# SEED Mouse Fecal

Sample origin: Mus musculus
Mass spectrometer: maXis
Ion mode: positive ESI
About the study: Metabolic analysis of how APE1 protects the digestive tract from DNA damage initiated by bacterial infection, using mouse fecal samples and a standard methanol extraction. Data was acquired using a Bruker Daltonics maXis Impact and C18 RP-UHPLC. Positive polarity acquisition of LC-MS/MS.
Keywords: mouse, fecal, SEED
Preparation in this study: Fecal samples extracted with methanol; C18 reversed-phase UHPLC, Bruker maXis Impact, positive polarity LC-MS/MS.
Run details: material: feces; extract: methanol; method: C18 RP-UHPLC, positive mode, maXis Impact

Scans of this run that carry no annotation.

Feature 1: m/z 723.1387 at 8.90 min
[89.0589]=2  [123.0417]=4  [133.0868]=2  [181.0831]=2  [193.0864]=2  [255.1194]=3  [686.4570]=3  [686.9565]=2  [708.4568]=2  [709.0435]=2  [720.6653]=2  [721.5056]=4  [721.5975]=2  [723.1360]=100.

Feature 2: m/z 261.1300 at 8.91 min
[245.0580]=6  [261.1295]=100.

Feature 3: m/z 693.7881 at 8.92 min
[89.0594]=2  [123.0407]=1  [133.0851]=2  [137.0573]=1  [181.0835]=2  [193.0838]=1  [329.1571]=2  [463.2809]=1  [675.4280]=1  [691.2356]=2  [691.4264]=1  [691.4889]=2  [692.1044]=1  [693.7852]=100.

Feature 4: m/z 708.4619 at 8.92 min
[125.0201]=1  [197.0761]=2  [200.9521]=2  [205.1477]=2  [209.0842]=1  [221.1173]=2  [237.1091]=1  [251.1226]=1  [271.1148]=2  [295.1518]=1  [337.1637]=1  [706.6069]=1  [706.9417]=2  [708.4592]=100.

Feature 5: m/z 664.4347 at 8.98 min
[123.0416]=4  [181.0826]=2  [193.0818]=2  [197.0783]=3  [251.1232]=2  [271.1150]=1  [329.1568]=1  [365.1530]=1  [661.4128]=2  [661.5046]=2  [662.0158]=2  [662.4279]=1  [662.5082]=1  [664.4348]=100.

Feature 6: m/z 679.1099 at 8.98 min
[89.0591]=2  [123.0395]=3  [137.0545]=4  [200.9531]=7  [226.9512]=2  [237.1076]=2  [662.6310]=2  [665.1782]=2  [675.9253]=8  [676.1801]=6  [676.4308]=6  [676.6807]=3  [677.4806]=2  [679.1108]=100.

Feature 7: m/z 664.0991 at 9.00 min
[123.0396]=4  [177.1098]=2  [181.0831]=2  [193.0829]=2  [197.0776]=4  [200.9510]=3  [255.1201]=2  [320.8626]=3  [329.1542]=2  [661.4086]=3  [661.4909]=3  [661.6250]=2  [661.8199]=3  [664.1003]=100.

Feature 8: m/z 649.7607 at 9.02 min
[123.0412]=5  [181.0788]=2  [195.1020]=2  [197.0767]=3  [209.0793]=2  [211.0918]=2  [223.0950]=2  [235.1288]=3  [237.1075]=2  [251.1223]=2  [255.1211]=2  [647.3269]=2  [647.4770]=4  [649.7596]=100.

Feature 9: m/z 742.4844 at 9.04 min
[123.0411]=2  [137.0584]=1  [177.1117]=1  [200.9523]=2  [223.0931]=1  [255.1186]=1  [271.1140]=1  [739.3733]=1  [739.4710]=2  [740.4673]=4  [740.6310]=1  [740.7180]=1  [740.8713]=2  [742.4839]=100.

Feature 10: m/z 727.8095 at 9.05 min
[123.0405]=2  [137.0585]=1  [181.0827]=1  [197.0767]=1  [237.1089]=1  [295.1505]=1  [685.4348]=1  [711.4440]=1  [711.6476]=1  [712.4540]=1  [725.4446]=1  [725.9570]=2  [726.2167]=2  [727.8077]=100.

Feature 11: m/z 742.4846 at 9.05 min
[137.0552]=2  [181.0840]=2  [195.0975]=2  [197.0772]=2  [200.9516]=3  [329.1579]=2  [740.1200]=2  [740.2802]=3  [740.4664]=6  [740.6639]=3  [740.7949]=2  [740.8688]=4  [740.9750]=2  [742.4827]=100.

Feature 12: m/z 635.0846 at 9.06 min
[137.0561]=3  [226.9509]=4  [294.8599]=3  [620.8927]=5  [621.1557]=3  [631.9017]=16  [632.1520]=30  [632.4023]=24  [632.6530]=16  [632.9077]=7  [633.1456]=9  [633.3403]=3  [633.4814]=3  [635.0825]=100.

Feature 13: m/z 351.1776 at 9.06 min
[165.0879]=4  [167.0670]=4  [209.0770]=5  [221.1083]=7  [223.0961]=4  [230.1394]=4  [235.0912]=5  [277.1484]=5  [291.1588]=9  [293.1338]=8  [295.1516]=5  [349.1811]=100  [351.1765]=13.

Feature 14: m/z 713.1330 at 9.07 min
[89.0597]=1  [123.0404]=1  [133.0845]=1  [137.0565]=1  [197.0791]=1  [209.0758]=1  [255.1207]=1  [709.4595]=1  [710.4506]=1  [710.7726]=1  [711.1074]=1  [711.2459]=2  [711.4470]=3  [713.1316]=100.

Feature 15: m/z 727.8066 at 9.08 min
[123.0406]=4  [133.0843]=2  [193.0808]=2  [197.0770]=1  [221.1147]=2  [226.9491]=1  [320.8676]=2  [712.6970]=2  [715.2065]=1  [725.9615]=2  [726.1339]=2  [726.2086]=5  [726.2981]=2  [727.8069]=100.

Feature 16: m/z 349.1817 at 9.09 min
[221.1155]=4  [223.0936]=3  [237.1041]=4  [289.1324]=3  [291.1190]=4  [347.1769]=5  [347.2567]=5  [349.1815]=100.

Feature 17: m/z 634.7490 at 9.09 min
[123.0410]=6  [226.9527]=8  [294.8627]=6  [620.8909]=8  [621.1517]=5  [621.3967]=6  [621.6491]=8  [631.9029]=40  [632.1518]=45  [632.4061]=42  [632.6508]=12  [632.9019]=8  [633.1473]=14  [634.7474]=100.

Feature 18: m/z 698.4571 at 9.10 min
[89.0594]=1  [123.0413]=2  [195.0963]=1  [197.0766]=1  [209.0747]=1  [226.9493]=1  [237.1080]=2  [239.0867]=1  [255.1201]=1  [309.1626]=2  [313.1581]=1  [323.1431]=1  [695.4633]=2  [698.4559]=100.

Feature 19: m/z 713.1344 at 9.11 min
[123.0423]=2  [133.0832]=1  [179.0715]=1  [181.0822]=2  [193.0822]=1  [197.0763]=2  [255.1153]=1  [325.1603]=1  [698.4584]=2  [702.6476]=1  [710.4493]=2  [711.2420]=2  [711.4440]=3  [713.1321]=100.

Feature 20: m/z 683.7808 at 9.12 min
[123.0401]=3  [137.0549]=2  [195.0979]=1  [197.0799]=2  [209.0775]=2  [221.1148]=2  [251.1237]=2  [267.1225]=2  [351.1806]=2  [668.4255]=2  [680.1890]=2  [680.4348]=2  [682.2365]=2  [683.7805]=100.

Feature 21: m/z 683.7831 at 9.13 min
[89.0586]=1  [123.0404]=2  [133.0863]=2  [137.0564]=2  [181.0827]=1  [195.0972]=1  [197.0767]=2  [226.9513]=2  [255.1211]=2  [680.1840]=1  [680.4370]=2  [681.4251]=2  [682.0315]=2  [683.7814]=100.

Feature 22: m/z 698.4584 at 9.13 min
[123.0407]=3  [137.0567]=2  [158.9613]=2  [181.0836]=2  [183.0642]=1  [195.0986]=2  [209.0762]=2  [223.0923]=1  [226.9504]=4  [267.1192]=1  [679.6854]=2  [679.9361]=4  [680.1816]=2  [698.4567]=100.

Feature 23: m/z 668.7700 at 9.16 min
[123.0404]=4  [133.0859]=2  [137.0565]=3  [165.0537]=2  [181.0826]=4  [193.0840]=2  [197.0774]=2  [200.9518]=3  [237.1080]=3  [295.1488]=3  [311.1484]=2  [329.1545]=2  [666.4493]=3  [668.7710]=100.

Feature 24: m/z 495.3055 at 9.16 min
[90.9765]=3  [123.0417]=11  [137.0556]=3  [177.0919]=3  [179.1034]=3  [181.0825]=3  [184.8895]=3  [193.0838]=4  [226.9490]=3  [237.1107]=4  [293.1307]=3  [307.1504]=3  [493.2262]=4  [495.3066]=100.

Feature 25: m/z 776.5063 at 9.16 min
[87.0422]=1  [123.0412]=2  [133.0818]=1  [137.0571]=1  [197.0812]=1  [200.9517]=1  [213.1089]=1  [761.4905]=2  [773.3994]=1  [773.4879]=2  [773.7446]=1  [774.6561]=1  [774.8247]=2  [776.5060]=100.

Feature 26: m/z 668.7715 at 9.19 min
[123.0402]=8  [137.0554]=2  [158.9629]=2  [181.0820]=2  [193.0821]=3  [197.0756]=2  [209.0787]=3  [226.9508]=2  [235.1284]=3  [237.1076]=3  [251.1289]=2  [281.1366]=2  [329.1576]=2  [668.7713]=100.

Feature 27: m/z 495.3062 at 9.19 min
[90.9754]=9  [123.0407]=30  [158.9655]=11  [164.0764]=10  [181.0834]=19  [184.8878]=22  [191.0649]=12  [209.0786]=15  [223.0923]=17  [251.1236]=11  [293.1330]=11  [307.1530]=11  [493.2335]=12  [495.3040]=100.

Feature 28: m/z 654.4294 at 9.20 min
[123.0406]=8  [137.0569]=3  [138.0635]=2  [181.0822]=3  [184.8908]=4  [193.0821]=2  [195.0980]=4  [209.0765]=3  [223.0923]=2  [237.1075]=3  [251.1234]=2  [635.4084]=2  [651.4186]=2  [654.4287]=100.

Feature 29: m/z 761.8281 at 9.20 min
[123.0402]=2  [137.0558]=1  [181.0811]=1  [184.0727]=4  [226.9481]=2  [752.2712]=1  [757.5012]=1  [758.0177]=6  [758.5194]=12  [759.0141]=4  [759.5157]=2  [759.9801]=1  [760.2338]=2  [761.8295]=100.

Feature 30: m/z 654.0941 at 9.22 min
[123.0411]=5  [177.0850]=3  [181.0813]=4  [193.0786]=4  [195.0963]=5  [197.0750]=4  [209.0748]=3  [237.1092]=3  [635.4007]=10  [635.6545]=5  [635.9044]=4  [636.1600]=6  [651.3832]=3  [654.0939]=100.

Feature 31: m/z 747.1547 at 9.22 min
[137.0546]=1  [193.0815]=1  [200.9498]=2  [226.9491]=1  [267.1161]=1  [271.1151]=1  [336.9255]=2  [735.6309]=1  [743.4645]=3  [743.6683]=2  [744.1348]=1  [744.4749]=2  [745.4675]=1  [747.1532]=100.

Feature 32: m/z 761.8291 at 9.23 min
[123.0392]=2  [147.1006]=2  [184.0697]=3  [226.9504]=3  [717.4617]=3  [717.7975]=3  [718.1341]=3  [758.0172]=5  [758.5192]=10  [759.0194]=3  [759.4924]=2  [759.9821]=2  [760.3260]=2  [761.8281]=100.

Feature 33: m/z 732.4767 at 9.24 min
[123.0415]=1  [133.0833]=1  [137.0558]=1  [197.0811]=1  [223.0885]=1  [226.9509]=1  [255.1183]=1  [718.4511]=1  [729.4634]=2  [729.7142]=1  [729.9601]=1  [730.2057]=1  [730.4536]=2  [732.4770]=100.

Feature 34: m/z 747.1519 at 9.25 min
[123.0401]=2  [133.0846]=2  [181.0822]=3  [200.9500]=5  [211.0948]=2  [226.9493]=2  [336.9274]=2  [743.4793]=3  [743.6678]=3  [743.8691]=2  [743.9921]=2  [744.4683]=2  [745.4793]=2  [747.1528]=100.

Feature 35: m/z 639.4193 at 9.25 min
[123.0406]=4  [181.0810]=4  [197.0773]=4  [237.1081]=4  [311.2908]=3  [624.3906]=5  [624.6479]=7  [624.8981]=7  [635.6525]=8  [635.9050]=15  [636.1517]=14  [636.4043]=9  [636.6597]=4  [639.4190]=100.

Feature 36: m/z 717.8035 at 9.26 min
[123.0419]=1  [133.0848]=2  [137.0556]=2  [195.0977]=1  [310.9295]=1  [705.2491]=2  [714.2505]=1  [714.4634]=1  [714.6635]=1  [715.4662]=1  [715.5419]=1  [715.9554]=3  [716.2040]=4  [717.8022]=100.

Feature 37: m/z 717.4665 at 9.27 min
[123.0411]=1  [133.0857]=1  [181.0835]=2  [226.9487]=1  [703.9308]=1  [705.4506]=3  [705.6989]=1  [714.2459]=3  [714.4479]=4  [714.8270]=1  [715.4463]=1  [715.5311]=1  [715.9525]=4  [717.4684]=100.

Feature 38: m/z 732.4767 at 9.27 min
[123.0404]=3  [137.0537]=2  [184.8865]=2  [226.9505]=2  [283.1126]=2  [715.9626]=2  [716.1983]=2  [716.4544]=2  [716.6987]=2  [728.9924]=2  [729.3961]=1  [729.4647]=3  [729.9764]=2  [732.4775]=100.

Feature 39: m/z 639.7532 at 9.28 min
[123.0402]=8  [137.0549]=6  [177.0870]=5  [181.0807]=5  [197.0766]=5  [200.9504]=8  [283.2618]=5  [624.3960]=17  [624.6470]=15  [624.8973]=17  [625.3975]=5  [636.1579]=9  [636.4163]=6  [639.7537]=100.

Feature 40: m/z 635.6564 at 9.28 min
[123.0383]=14  [137.0560]=13  [181.0838]=11  [195.0979]=13  [226.9485]=16  [294.8615]=17  [610.0646]=10  [610.4016]=12  [632.4852]=11  [633.1422]=10  [633.4211]=16  [633.4568]=15  [634.0753]=29  [635.6531]=100.

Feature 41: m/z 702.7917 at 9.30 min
[123.0420]=2  [137.0559]=2  [158.9611]=3  [181.0819]=3  [193.0804]=2  [197.0761]=2  [226.9498]=3  [237.1066]=2  [255.1221]=2  [682.9268]=2  [683.1795]=2  [683.4370]=2  [700.5678]=2  [702.7911]=100.

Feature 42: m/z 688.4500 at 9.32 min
[123.0409]=3  [137.0551]=2  [181.0812]=2  [195.0988]=2  [197.0762]=2  [226.9483]=3  [237.1047]=2  [329.1507]=2  [672.1779]=3  [672.4307]=2  [672.6758]=2  [685.4341]=5  [686.4332]=5  [688.4492]=100.

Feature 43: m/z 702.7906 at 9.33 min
[123.0392]=3  [133.0837]=2  [137.0545]=2  [197.0775]=2  [209.0751]=2  [226.9473]=6  [682.9344]=3  [683.1878]=4  [683.4297]=7  [683.6848]=4  [683.9321]=2  [699.4696]=2  [699.5467]=2  [702.7902]=100.

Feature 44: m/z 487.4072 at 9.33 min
[123.0403]=4  [124.0443]=2  [137.0557]=5  [181.0805]=4  [183.0613]=3  [184.8866]=3  [195.0961]=4  [197.0754]=4  [209.0768]=5  [223.0946]=2  [283.1111]=5  [311.1490]=2  [485.3917]=12  [487.4075]=100.

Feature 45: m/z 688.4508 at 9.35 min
[123.0387]=4  [137.0546]=2  [195.0978]=2  [197.0789]=2  [239.0853]=2  [253.1004]=2  [671.9283]=3  [672.1754]=5  [672.4258]=8  [672.6736]=5  [685.4292]=6  [686.4362]=4  [686.9241]=2  [688.4487]=100.

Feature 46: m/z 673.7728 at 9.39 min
[89.0593]=3  [123.0393]=5  [137.0544]=4  [181.0826]=4  [197.0762]=4  [200.9487]=8  [660.9175]=5  [661.1697]=5  [661.4202]=7  [661.6725]=3  [671.4978]=3  [671.9250]=16  [672.1736]=33  [673.7728]=100.

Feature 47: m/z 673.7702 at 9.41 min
[123.0385]=5  [137.0533]=4  [179.0638]=3  [197.0761]=4  [200.9495]=10  [237.1056]=3  [329.1526]=3  [639.1549]=4  [660.9156]=6  [661.1647]=5  [661.4091]=4  [671.9239]=9  [672.1725]=13  [673.7701]=100.

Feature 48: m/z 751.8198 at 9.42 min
[197.0751]=1  [267.1123]=1  [728.1196]=1  [730.9621]=1  [731.4498]=1  [737.0551]=1  [737.2605]=2  [737.4738]=1  [749.3502]=1  [749.4651]=1  [749.5800]=1  [749.7031]=1  [749.9915]=2  [751.8185]=100.

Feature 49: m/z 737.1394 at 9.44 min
[123.0381]=2  [195.0950]=1  [197.0746]=1  [226.9463]=1  [719.4461]=2  [719.6973]=2  [719.9482]=1  [720.1968]=1  [730.4487]=1  [734.4492]=1  [735.2704]=1  [735.3450]=1  [735.4436]=1  [737.1394]=100.

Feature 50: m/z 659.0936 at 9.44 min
[123.0387]=6  [137.0539]=3  [195.0932]=3  [197.0728]=3  [628.1407]=3  [628.3979]=3  [638.8985]=8  [639.1517]=15  [639.4000]=13  [639.6518]=10  [639.9001]=4  [657.3554]=4  [657.4893]=4  [659.0920]=100.

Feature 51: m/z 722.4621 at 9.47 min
[123.0391]=2  [137.0548]=2  [197.0750]=2  [237.1027]=2  [708.2434]=2  [708.4349]=4  [708.6911]=4  [719.4449]=8  [719.6986]=7  [719.9485]=6  [720.1981]=3  [720.4503]=2  [720.9433]=2  [722.4637]=100.

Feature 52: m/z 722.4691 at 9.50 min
[123.0398]=4  [181.0785]=3  [197.0767]=3  [226.9500]=3  [708.4570]=2  [708.7033]=3  [708.9464]=4  [719.4556]=6  [719.5933]=2  [719.7063]=4  [719.8522]=2  [719.9558]=3  [720.2036]=3  [722.4677]=100.

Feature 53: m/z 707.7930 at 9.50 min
[123.0394]=4  [191.1259]=2  [193.0818]=1  [200.9513]=4  [209.0743]=2  [329.1527]=2  [675.9283]=2  [687.1822]=2  [705.3057]=1  [705.4500]=2  [705.9335]=1  [706.1055]=3  [706.2726]=2  [707.7929]=100.

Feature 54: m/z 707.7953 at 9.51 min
[123.0429]=2  [181.0813]=1  [193.0818]=2  [200.9521]=3  [235.1287]=2  [237.1057]=2  [293.1374]=1  [329.1535]=2  [403.1853]=2  [687.4354]=3  [705.7606]=1  [706.1108]=2  [706.2756]=3  [707.7972]=100.

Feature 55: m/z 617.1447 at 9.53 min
[123.0397]=11  [181.0804]=10  [331.9536]=9  [393.9717]=8  [455.9813]=9  [475.9915]=13  [477.9888]=15  [540.0009]=53  [558.0103]=18  [614.7394]=100  [615.0715]=98  [615.4093]=44  [615.4885]=16  [617.1425]=43.

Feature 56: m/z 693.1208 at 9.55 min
[123.0402]=2  [226.9493]=3  [675.4263]=8  [675.6772]=10  [675.9311]=5  [676.1801]=3  [690.4297]=3  [691.0337]=2  [691.2739]=2  [691.3093]=2  [691.4388]=3  [691.4832]=3  [691.6009]=3  [693.1209]=100.

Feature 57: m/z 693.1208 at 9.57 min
[123.0401]=2  [193.0835]=4  [226.9498]=3  [255.1169]=4  [675.4293]=8  [675.6805]=11  [675.9354]=8  [676.1796]=6  [690.4396]=3  [690.6372]=3  [691.2669]=3  [691.4394]=5  [691.5952]=3  [693.1212]=100.

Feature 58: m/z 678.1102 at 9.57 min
[123.0416]=5  [200.9492]=17  [336.9231]=6  [664.4243]=8  [664.6740]=13  [664.9209]=10  [665.1761]=4  [675.4288]=37  [675.5148]=4  [675.6796]=41  [675.9282]=34  [676.1828]=24  [676.4343]=9  [678.1105]=100.

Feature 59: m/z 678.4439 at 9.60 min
[123.0394]=5  [181.0811]=3  [200.9491]=13  [664.4234]=6  [664.6693]=8  [664.9265]=3  [675.4269]=8  [675.5223]=4  [675.6818]=12  [675.9318]=11  [676.1786]=11  [676.4316]=5  [676.5809]=3  [678.4462]=100.

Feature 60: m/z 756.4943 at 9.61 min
[89.0581]=1  [123.0395]=2  [137.0560]=2  [226.9484]=1  [740.4758]=2  [752.9064]=1  [753.3536]=1  [754.4872]=1  [754.6062]=2  [754.7468]=2  [754.8058]=2  [754.9101]=2  [754.9736]=2  [756.4937]=100.

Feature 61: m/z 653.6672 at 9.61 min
[123.0390]=9  [137.0551]=8  [181.0805]=7  [193.0813]=4  [197.0762]=6  [209.0755]=6  [235.1280]=4  [237.1049]=5  [239.0852]=4  [252.8728]=4  [267.1177]=5  [367.1671]=4  [650.4250]=8  [653.6671]=100.

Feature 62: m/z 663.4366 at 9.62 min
[123.0392]=4  [181.0810]=4  [195.0954]=3  [197.0764]=5  [209.0759]=3  [226.9486]=4  [631.6590]=4  [632.1564]=3  [642.9135]=7  [643.1596]=5  [643.4149]=3  [661.4691]=3  [661.5196]=4  [663.4355]=100.

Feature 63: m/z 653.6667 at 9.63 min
[123.0403]=8  [137.0566]=8  [181.0827]=14  [195.0977]=9  [209.0747]=8  [211.0928]=9  [235.1320]=6  [237.1051]=10  [255.1173]=7  [295.1449]=8  [323.1412]=6  [642.4025]=6  [642.6638]=6  [653.6676]=100.

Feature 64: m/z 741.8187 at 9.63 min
[123.0403]=3  [137.0570]=2  [200.9507]=4  [723.2111]=3  [723.4557]=5  [723.7142]=2  [732.9499]=2  [738.3361]=2  [738.4625]=3  [739.9647]=3  [740.0748]=5  [740.1243]=3  [740.2696]=4  [741.8183]=100.

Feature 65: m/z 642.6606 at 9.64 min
[123.0395]=13  [137.0552]=7  [181.0842]=8  [195.0980]=5  [200.9505]=10  [209.0754]=8  [211.0930]=5  [223.0929]=6  [237.1071]=5  [311.1437]=6  [639.9352]=5  [640.4382]=59  [640.9390]=38  [642.6597]=100.

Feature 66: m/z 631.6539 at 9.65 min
[123.0400]=17  [137.0550]=9  [158.9619]=7  [181.0815]=6  [195.0967]=11  [197.0765]=7  [207.0982]=5  [226.9493]=7  [255.1172]=7  [313.1584]=7  [329.1526]=9  [629.3106]=6  [629.5045]=12  [631.6522]=100.

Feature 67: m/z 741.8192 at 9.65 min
[123.0397]=3  [200.9503]=5  [253.0999]=2  [722.9656]=3  [723.2111]=4  [723.4616]=7  [723.7128]=3  [738.4688]=3  [738.5812]=2  [739.9598]=3  [740.0723]=5  [740.1995]=2  [740.2748]=5  [741.8176]=100.

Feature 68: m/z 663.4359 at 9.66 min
[123.0405]=9  [181.0832]=7  [195.0988]=7  [197.0777]=9  [211.0877]=5  [252.8748]=6  [329.1588]=6  [631.4033]=8  [631.9073]=5  [642.9099]=13  [643.1578]=11  [660.5176]=5  [661.5310]=8  [663.4338]=100.

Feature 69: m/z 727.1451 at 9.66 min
[123.0406]=2  [137.0553]=3  [195.0971]=2  [209.0744]=2  [711.9487]=2  [712.2039]=4  [712.4546]=4  [712.7066]=4  [723.4601]=6  [723.7112]=3  [723.9626]=2  [725.4565]=6  [725.6157]=4  [727.1434]=100.

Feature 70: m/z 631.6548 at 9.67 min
[123.0399]=13  [137.0556]=12  [158.9601]=13  [181.0811]=10  [183.0611]=7  [197.0763]=6  [226.9508]=13  [237.1088]=6  [255.1195]=6  [269.1319]=6  [329.1560]=12  [571.5043]=6  [629.5048]=16  [631.6534]=100.

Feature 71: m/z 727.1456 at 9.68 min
[123.0401]=3  [685.4401]=2  [711.9506]=2  [712.2072]=4  [712.4575]=4  [712.7000]=4  [723.4617]=5  [723.7072]=4  [723.9630]=3  [724.1140]=3  [725.2903]=3  [725.4608]=4  [725.6105]=3  [727.1436]=100.

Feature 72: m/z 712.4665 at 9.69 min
[123.0390]=3  [179.0660]=2  [181.0819]=2  [197.0757]=2  [200.9506]=2  [209.0770]=2  [223.0903]=2  [295.1485]=2  [700.4380]=2  [701.1989]=2  [701.4401]=2  [709.4340]=3  [710.8474]=2  [712.4672]=100.

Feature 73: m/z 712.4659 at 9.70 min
[123.0401]=5  [181.0800]=2  [193.0809]=2  [197.0779]=2  [200.9501]=4  [223.0924]=2  [237.1097]=3  [295.1472]=2  [329.1544]=2  [679.1860]=3  [701.1959]=2  [710.8339]=4  [710.9506]=2  [712.4670]=100.

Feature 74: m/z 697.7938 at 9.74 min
[123.0396]=4  [137.0546]=3  [181.0822]=3  [193.0801]=3  [200.9520]=3  [211.0922]=2  [226.9489]=3  [255.1156]=2  [678.9338]=8  [679.1838]=14  [679.4341]=12  [679.6852]=9  [679.9390]=4  [697.7927]=100.

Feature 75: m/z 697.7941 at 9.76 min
[123.0406]=6  [137.0564]=2  [158.9610]=3  [181.0814]=5  [209.0751]=3  [226.9479]=4  [678.9329]=11  [679.1823]=15  [679.4296]=9  [679.6944]=3  [686.4275]=2  [695.4435]=2  [695.6277]=3  [697.7941]=100.

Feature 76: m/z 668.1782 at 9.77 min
[123.0407]=12  [137.0577]=6  [179.0667]=4  [179.1012]=4  [181.0816]=6  [195.0944]=4  [197.0794]=5  [209.0748]=5  [226.9505]=8  [255.1196]=6  [293.1378]=4  [305.1390]=4  [311.1470]=7  [668.1762]=100.

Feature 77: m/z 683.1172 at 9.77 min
[123.0403]=6  [181.0824]=3  [195.0975]=4  [221.1141]=3  [253.1017]=3  [667.9233]=10  [668.1744]=11  [668.4263]=12  [668.6812]=8  [679.1853]=4  [679.4348]=11  [679.6822]=10  [679.9333]=8  [683.1177]=100.

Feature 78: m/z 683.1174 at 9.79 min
[123.0402]=6  [181.0804]=3  [223.0949]=4  [226.9472]=4  [237.1097]=5  [667.9288]=7  [668.1776]=12  [668.4300]=9  [668.6788]=6  [679.4383]=6  [679.6794]=5  [680.1922]=4  [680.4441]=3  [683.1186]=100.

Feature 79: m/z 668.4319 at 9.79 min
[123.0402]=10  [137.0558]=5  [158.9621]=4  [181.0810]=4  [195.0959]=5  [197.0777]=5  [209.0751]=5  [226.9474]=6  [237.1066]=8  [255.1148]=4  [307.1460]=4  [656.9176]=7  [657.1690]=8  [668.4380]=100.

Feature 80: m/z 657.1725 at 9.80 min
[123.0413]=16  [137.0556]=5  [181.0802]=6  [209.0739]=9  [223.0920]=9  [311.1478]=6  [329.1544]=8  [653.4310]=7  [653.7696]=19  [654.1017]=24  [654.4341]=10  [655.4248]=6  [655.5129]=8  [657.1699]=100.

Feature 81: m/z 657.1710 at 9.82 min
[123.0396]=15  [181.0842]=9  [193.0807]=7  [195.0965]=9  [197.0761]=12  [221.1142]=8  [255.1174]=7  [653.4294]=10  [653.7672]=49  [654.1006]=55  [654.4359]=26  [654.7706]=11  [655.4141]=10  [657.1724]=100.

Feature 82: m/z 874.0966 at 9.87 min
[123.0413]=1  [200.9507]=2  [226.9504]=2  [824.2020]=2  [824.8745]=2  [825.2061]=2  [853.5511]=2  [853.8938]=5  [854.2299]=3  [854.5583]=2  [871.5657]=2  [872.3878]=1  [872.5893]=8  [874.0974]=100.

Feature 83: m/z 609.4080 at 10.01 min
[123.0417]=2  [137.0560]=3  [179.0664]=2  [181.0820]=3  [193.0834]=2  [197.0787]=2  [200.9503]=13  [209.0760]=2  [211.0910]=2  [226.9498]=2  [251.1239]=2  [295.1492]=2  [336.9232]=2  [609.4072]=100.

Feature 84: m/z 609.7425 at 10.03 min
[123.0404]=3  [137.0555]=2  [158.9625]=1  [181.0820]=3  [193.0826]=1  [195.0971]=1  [197.0775]=2  [200.9509]=13  [209.0773]=2  [221.1108]=1  [237.1078]=2  [251.1240]=1  [336.9240]=1  [609.7413]=100.

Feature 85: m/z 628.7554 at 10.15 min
[123.0408]=9  [137.0565]=3  [179.1050]=3  [181.0814]=5  [193.0829]=3  [195.0963]=4  [197.0751]=3  [200.9522]=3  [209.0781]=4  [237.1084]=3  [255.1151]=5  [329.1552]=6  [571.4995]=4  [628.7562]=100.

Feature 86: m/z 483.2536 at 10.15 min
[123.0403]=67  [137.0568]=19  [177.0862]=22  [179.0674]=16  [181.0825]=20  [195.0982]=21  [197.0772]=21  [209.0756]=31  [223.0932]=18  [235.1282]=18  [237.1084]=46  [295.1510]=22  [481.2582]=100  [483.2550]=30.

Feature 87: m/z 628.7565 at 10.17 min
[123.0394]=4  [137.0550]=2  [158.9627]=1  [179.0651]=1  [181.0808]=2  [209.0765]=2  [223.0960]=1  [237.1097]=2  [253.1023]=1  [255.1169]=2  [329.1547]=4  [341.1609]=1  [571.5069]=1  [628.7546]=100.

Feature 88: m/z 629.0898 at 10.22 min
[123.0408]=2  [137.0561]=1  [179.0663]=1  [181.0804]=2  [195.0994]=1  [197.0775]=1  [237.1094]=1  [255.1154]=1  [295.1479]=1  [329.1551]=1  [571.4927]=1  [627.4072]=1  [627.5273]=4  [629.0896]=100.

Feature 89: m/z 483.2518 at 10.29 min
[123.0405]=51  [137.0578]=19  [179.1043]=19  [181.0828]=33  [183.0619]=23  [193.0796]=22  [209.0755]=32  [223.0921]=23  [235.1296]=27  [237.1073]=35  [267.1158]=17  [295.1490]=23  [351.1759]=22  [481.2610]=100.

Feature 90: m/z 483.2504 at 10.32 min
[123.0411]=50  [181.0822]=32  [183.0592]=21  [193.0829]=25  [209.0774]=26  [221.1125]=20  [223.0922]=29  [237.1082]=23  [251.1243]=21  [255.1190]=26  [277.1414]=20  [295.1494]=26  [351.1795]=20  [481.2593]=100.

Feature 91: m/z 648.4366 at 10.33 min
[123.0410]=4  [137.0564]=2  [181.0812]=3  [195.0968]=3  [197.0788]=3  [209.0759]=2  [237.1058]=2  [329.1558]=4  [629.0894]=2  [631.1612]=2  [631.6610]=2  [645.4998]=2  [645.5393]=2  [648.4365]=100.
